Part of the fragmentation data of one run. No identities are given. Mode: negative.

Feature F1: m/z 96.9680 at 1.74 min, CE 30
mz_values = np.array([78.9576])
intensity_values = np.array([100])

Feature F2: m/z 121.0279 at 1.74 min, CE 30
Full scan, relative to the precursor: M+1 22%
mz_values = np.array([57.9200, 59.9626, 72.8483, 84.3652, 90.6353, 121.0284])
intensity_values = np.array([2, 2, 2, 2, 2, 100])

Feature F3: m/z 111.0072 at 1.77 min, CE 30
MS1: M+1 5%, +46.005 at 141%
mz_values = np.array([54.7603, 56.1587, 67.0174, 69.2960, 69.5061, 84.6311, 85.3139, 97.7156, 111.0076])
intensity_values = np.array([3, 4, 52, 4, 17, 3, 4, 7, 100])

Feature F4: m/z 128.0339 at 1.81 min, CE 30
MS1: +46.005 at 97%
mz_values = np.array([55.0653, 63.9210, 85.0284, 128.0332])
intensity_values = np.array([12, 12, 45, 100])

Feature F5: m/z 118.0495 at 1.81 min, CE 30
mz_values = np.array([72.0076, 73.0279, 74.0236])
intensity_values = np.array([68, 40, 100])

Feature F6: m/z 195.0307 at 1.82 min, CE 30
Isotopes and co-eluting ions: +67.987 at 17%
mz_values = np.array([54.0418, 61.0084, 70.0835, 75.0070, 78.9576, 89.0036, 96.9677, 116.9985, 130.9913, 155.1769, 160.8408, 176.9351, 190.8869, 190.9996, 193.0159])
intensity_values = np.array([4, 8, 15, 15, 20, 16, 100, 7, 18, 4, 91, 9, 4, 6, 6])

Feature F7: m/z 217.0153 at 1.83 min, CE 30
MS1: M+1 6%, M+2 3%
mz_values = np.array([78.9576, 96.9677, 101.0704, 111.0078, 112.0108, 128.0334, 129.0176, 154.9976, 199.0709, 217.0154])
intensity_values = np.array([2, 8, 3, 100, 5, 2, 6, 4, 4, 42])

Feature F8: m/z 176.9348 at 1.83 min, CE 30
mz_values = np.array([78.9576, 100.0070, 101.0038, 131.0137, 133.0298, 146.0261, 158.9250, 175.0041, 176.9349])
intensity_values = np.array([100, 4, 37, 3, 6, 11, 36, 6, 58])

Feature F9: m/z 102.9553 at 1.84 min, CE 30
mz_values = np.array([51.1534, 54.0358, 58.9928, 72.3624, 94.2190, 96.5569, 101.2006])
intensity_values = np.array([70, 69, 83, 100, 75, 73, 77])

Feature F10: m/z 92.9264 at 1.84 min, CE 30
mz_values = np.array([71.4063, 91.2539, 92.9268])
intensity_values = np.array([8, 4, 100])

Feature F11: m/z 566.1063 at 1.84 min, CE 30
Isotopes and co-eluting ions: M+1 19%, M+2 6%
mz_values = np.array([61.0355, 78.9576, 96.9587, 128.0334, 129.9313, 143.0450, 160.0062, 177.0333, 210.9998, 235.9318, 254.0782, 272.0878, 272.9544, 288.0671, 306.0742, 323.0310, 324.0300, 378.0941, 378.4580, 384.9798, 392.2163, 468.1346, 547.4882, 547.9138, 548.9127])
intensity_values = np.array([7, 33, 70, 17, 8, 16, 9, 9, 15, 8, 13, 35, 8, 8, 100, 28, 16, 39, 8, 9, 7, 9, 8, 22, 17])

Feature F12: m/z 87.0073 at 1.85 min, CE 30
mz_values = np.array([71.5571, 72.4220, 87.0069])
intensity_values = np.array([11, 9, 100])

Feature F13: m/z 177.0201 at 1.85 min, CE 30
mz_values = np.array([78.9576, 100.0070, 101.0038, 131.0140, 133.0297, 146.0246, 158.9252, 175.0042])
intensity_values = np.array([100, 4, 40, 3, 8, 10, 34, 8])

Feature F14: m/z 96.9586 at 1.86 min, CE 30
mz_values = np.array([78.9576, 96.9586])
intensity_values = np.array([100, 31])

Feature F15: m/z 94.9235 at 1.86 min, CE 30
mz_values = np.array([67.0284, 70.9694, 86.3053, 94.9238])
intensity_values = np.array([7, 6, 6, 100])

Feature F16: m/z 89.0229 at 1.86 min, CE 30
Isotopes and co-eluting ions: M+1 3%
mz_values = np.array([51.0366, 71.0125, 71.9560, 87.0069, 89.0227])
intensity_values = np.array([1, 2, 1, 2, 100])

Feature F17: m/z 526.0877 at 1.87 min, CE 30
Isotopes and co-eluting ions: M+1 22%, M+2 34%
mz_values = np.array([78.9576, 147.8986, 294.0721, 328.0557, 329.0616, 350.0397, 370.0665, 385.0873, 400.0824, 401.0793, 414.8964, 425.6915, 489.4121])
intensity_values = np.array([5, 2, 2, 100, 5, 3, 4, 2, 63, 2, 3, 3, 3])

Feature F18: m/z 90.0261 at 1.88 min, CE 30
mz_values = np.array([71.0126, 72.9918, 87.0078, 90.0261])
intensity_values = np.array([28, 11, 24, 100])

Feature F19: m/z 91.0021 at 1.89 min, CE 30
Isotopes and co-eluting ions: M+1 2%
mz_values = np.array([51.9489, 55.9660])
intensity_values = np.array([100, 88])

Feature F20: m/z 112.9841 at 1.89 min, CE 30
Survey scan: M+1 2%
mz_values = np.array([68.9944, 70.6788, 112.9839])
intensity_values = np.array([100, 4, 7])

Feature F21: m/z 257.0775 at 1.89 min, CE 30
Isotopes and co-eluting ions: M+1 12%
mz_values = np.array([128.0334, 129.0370])
intensity_values = np.array([100, 3])

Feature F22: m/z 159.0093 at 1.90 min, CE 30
mz_values = np.array([61.9868, 71.0125, 75.0076, 78.9576, 82.0283, 97.0275, 100.0070, 101.0039, 115.0193, 128.0334, 130.9828, 159.0089])
intensity_values = np.array([1, 1, 1, 2, 1, 2, 7, 17, 2, 2, 2, 100])

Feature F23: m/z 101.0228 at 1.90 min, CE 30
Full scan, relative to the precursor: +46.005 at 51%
mz_values = np.array([52.0716, 57.0330, 70.8917])
intensity_values = np.array([31, 64, 100])

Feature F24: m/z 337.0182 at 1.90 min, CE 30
mz_values = np.array([80.9635, 128.0333, 129.0383, 185.9924, 186.9975, 279.0606])
intensity_values = np.array([3, 87, 3, 100, 2, 11])

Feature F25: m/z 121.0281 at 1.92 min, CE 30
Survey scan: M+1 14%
mz_values = np.array([58.8269, 67.8468, 70.1547, 70.5909, 84.3130, 97.7165, 102.6046, 105.9078, 121.0284])
intensity_values = np.array([2, 2, 8, 2, 2, 2, 2, 2, 100])

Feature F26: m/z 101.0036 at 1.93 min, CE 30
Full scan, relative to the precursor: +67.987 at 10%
mz_values = np.array([57.0330, 57.9965, 73.0279, 101.0040])
intensity_values = np.array([10, 11, 13, 100])

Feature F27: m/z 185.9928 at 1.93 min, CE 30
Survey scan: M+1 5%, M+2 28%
mz_values = np.array([128.0334, 129.0371, 185.9927])
intensity_values = np.array([100, 4, 9])

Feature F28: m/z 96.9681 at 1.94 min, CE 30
mz_values = np.array([78.9576])
intensity_values = np.array([100])

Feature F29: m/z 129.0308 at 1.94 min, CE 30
mz_values = np.array([61.7878, 64.3414, 82.0276])
intensity_values = np.array([81, 66, 100])

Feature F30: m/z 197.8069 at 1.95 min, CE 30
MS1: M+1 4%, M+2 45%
mz_values = np.array([78.9576, 80.9635, 128.0333, 129.0371, 130.0381, 160.8408, 162.8384, 197.8062])
intensity_values = np.array([4, 2, 10, 28, 4, 30, 76, 100])

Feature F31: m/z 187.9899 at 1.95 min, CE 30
mz_values = np.array([82.0284, 101.0038, 126.0182, 128.0334, 129.0370, 187.9908])
intensity_values = np.array([14, 3, 3, 100, 11, 7])

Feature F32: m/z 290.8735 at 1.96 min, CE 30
mz_values = np.array([101.0231, 125.8722, 127.8687, 128.0335, 129.0373, 157.8625, 159.8589, 160.8407, 162.8385, 170.0447, 200.0550, 201.0600, 212.0562, 230.0660, 290.8755])
intensity_values = np.array([2, 2, 3, 95, 6, 2, 6, 3, 100, 6, 47, 5, 2, 2, 4])

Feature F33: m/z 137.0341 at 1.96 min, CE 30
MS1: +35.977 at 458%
mz_values = np.array([51.2837, 67.7668, 71.8560, 93.0443, 108.0199, 127.6386, 137.0343])
intensity_values = np.array([5, 6, 9, 100, 9, 6, 28])

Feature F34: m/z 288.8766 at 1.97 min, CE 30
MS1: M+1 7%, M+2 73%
mz_values = np.array([125.8721, 128.0334, 157.8625, 160.0062, 160.8407, 200.0547, 252.8991, 288.8757])
intensity_values = np.array([6, 19, 9, 2, 100, 10, 3, 3])

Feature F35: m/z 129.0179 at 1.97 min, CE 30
mz_values = np.array([55.9938, 74.9461, 104.9478])
intensity_values = np.array([88, 100, 89])

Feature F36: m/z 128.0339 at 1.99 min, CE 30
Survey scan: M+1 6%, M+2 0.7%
mz_values = np.array([52.2295, 70.4516, 82.0283, 103.1638, 119.4577, 128.0334])
intensity_values = np.array([1, 3, 2, 1, 1, 100])

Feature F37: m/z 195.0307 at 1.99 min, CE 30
mz_values = np.array([96.9686, 128.0348, 160.8407])
intensity_values = np.array([2, 100, 8])

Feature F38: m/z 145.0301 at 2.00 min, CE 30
mz_values = np.array([87.0247, 101.0039, 102.0547, 128.0334, 145.0305])
intensity_values = np.array([20, 20, 12, 5, 100])

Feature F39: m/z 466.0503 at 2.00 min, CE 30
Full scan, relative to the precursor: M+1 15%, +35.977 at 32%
mz_values = np.array([71.0125, 115.0017, 128.0348, 146.0916, 148.9895, 158.9252, 169.1497, 181.9876, 199.0149, 250.0810, 253.0251, 294.0721, 304.0528, 310.0851, 316.0533, 328.0558, 350.0396, 438.9036])
intensity_values = np.array([15, 84, 6, 4, 26, 23, 4, 15, 5, 7, 6, 26, 29, 4, 12, 100, 71, 4])

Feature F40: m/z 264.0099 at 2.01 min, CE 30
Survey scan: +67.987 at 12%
mz_values = np.array([52.9420, 128.0333, 129.0369, 153.8145, 166.9738, 196.0210, 217.9309, 231.0455])
intensity_values = np.array([3, 100, 3, 3, 9, 15, 12, 7])

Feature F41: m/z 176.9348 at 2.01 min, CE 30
mz_values = np.array([78.9576, 92.9941, 100.0070, 101.0038, 131.0141, 133.0297, 146.0261, 158.9250, 175.0042, 176.9349])
intensity_values = np.array([100, 2, 8, 57, 4, 9, 16, 37, 11, 58])

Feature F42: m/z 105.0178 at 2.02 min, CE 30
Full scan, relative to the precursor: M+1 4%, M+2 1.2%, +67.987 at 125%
mz_values = np.array([59.0122, 72.9919, 75.0070, 86.8931, 105.0182])
intensity_values = np.array([14, 48, 10, 2, 100])

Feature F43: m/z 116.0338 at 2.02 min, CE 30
mz_values = np.array([50.5249, 54.2865, 70.5516, 73.0279, 74.0229, 80.3349, 93.7291])
intensity_values = np.array([48, 57, 49, 100, 66, 56, 47])

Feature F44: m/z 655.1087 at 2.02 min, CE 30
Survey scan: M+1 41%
mz_values = np.array([86.0231, 128.0331, 135.0552, 143.0446, 146.0447, 160.0062, 177.0333, 179.0455, 180.0679, 180.8912, 197.0562, 210.0871, 236.0665, 254.0771, 272.0878, 273.0913, 288.0671, 294.0721, 304.0579, 306.0744, 316.0528, 326.0420, 328.0559, 348.0234, 350.0397, 466.0473, 508.9782, 536.8322])
intensity_values = np.array([4, 29, 4, 35, 5, 17, 8, 15, 6, 5, 5, 18, 22, 34, 51, 5, 16, 14, 13, 100, 24, 68, 74, 12, 12, 6, 5, 5])

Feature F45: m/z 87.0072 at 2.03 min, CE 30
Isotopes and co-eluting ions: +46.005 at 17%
mz_values = np.array([87.0078])
intensity_values = np.array([100])

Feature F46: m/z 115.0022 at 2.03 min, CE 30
mz_values = np.array([71.0125, 71.1278, 74.0236, 98.0232])
intensity_values = np.array([100, 59, 28, 34])

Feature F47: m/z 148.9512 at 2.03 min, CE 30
mz_values = np.array([61.1216, 79.9559, 103.5475, 106.3433, 108.6627, 148.9517])
intensity_values = np.array([2, 5, 2, 2, 2, 100])

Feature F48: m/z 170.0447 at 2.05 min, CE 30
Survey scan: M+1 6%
mz_values = np.array([128.0334, 129.0368, 170.0443])
intensity_values = np.array([100, 4, 7])

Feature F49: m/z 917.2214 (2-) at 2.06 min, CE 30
mz_values = np.array([128.0341, 143.0455, 160.0062, 177.0311, 179.0457, 210.0873, 254.0782, 272.0884, 273.0913, 288.0671, 304.0634, 306.0749, 307.0774, 338.0463, 611.1414, 612.1454])
intensity_values = np.array([7, 9, 3, 3, 5, 4, 12, 35, 2, 6, 12, 100, 9, 11, 47, 8])

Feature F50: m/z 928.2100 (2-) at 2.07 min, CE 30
mz_values = np.array([128.0334, 143.0450, 160.0062, 179.0455, 254.0783, 272.0879, 273.0913, 288.0671, 294.0721, 304.0629, 306.0745, 307.0774, 326.0418, 328.0563, 329.0616, 338.0514, 349.9900, 360.0306, 505.9854, 611.1420, 612.1451, 615.1152, 633.1251, 634.1232, 635.1253, 706.1113, 1331.3317, 1459.6740])
intensity_values = np.array([10, 11, 3, 3, 14, 36, 4, 7, 8, 10, 86, 6, 32, 25, 4, 9, 3, 15, 5, 25, 6, 6, 100, 21, 5, 3, 4, 3])

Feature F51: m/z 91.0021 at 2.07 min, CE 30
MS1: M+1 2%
mz_values = np.array([55.2911, 56.2147, 62.6301, 71.7861, 76.0517])
intensity_values = np.array([56, 43, 49, 100, 51])

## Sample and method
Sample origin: Homo sapiens
Mass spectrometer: Agilent 6545 QTOF
Study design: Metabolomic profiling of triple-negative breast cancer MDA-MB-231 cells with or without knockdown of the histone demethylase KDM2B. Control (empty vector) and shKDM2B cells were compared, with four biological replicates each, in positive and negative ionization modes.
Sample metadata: extract: 80% methanol; genotype: control (empty vector); material: breast cancer cells; strain: MDA-MB-231; chromatography: Reversed phase; Agilent InfityLab Poroshell 120 SB-C18 (100 x 2.1mm, 2.7um)
Data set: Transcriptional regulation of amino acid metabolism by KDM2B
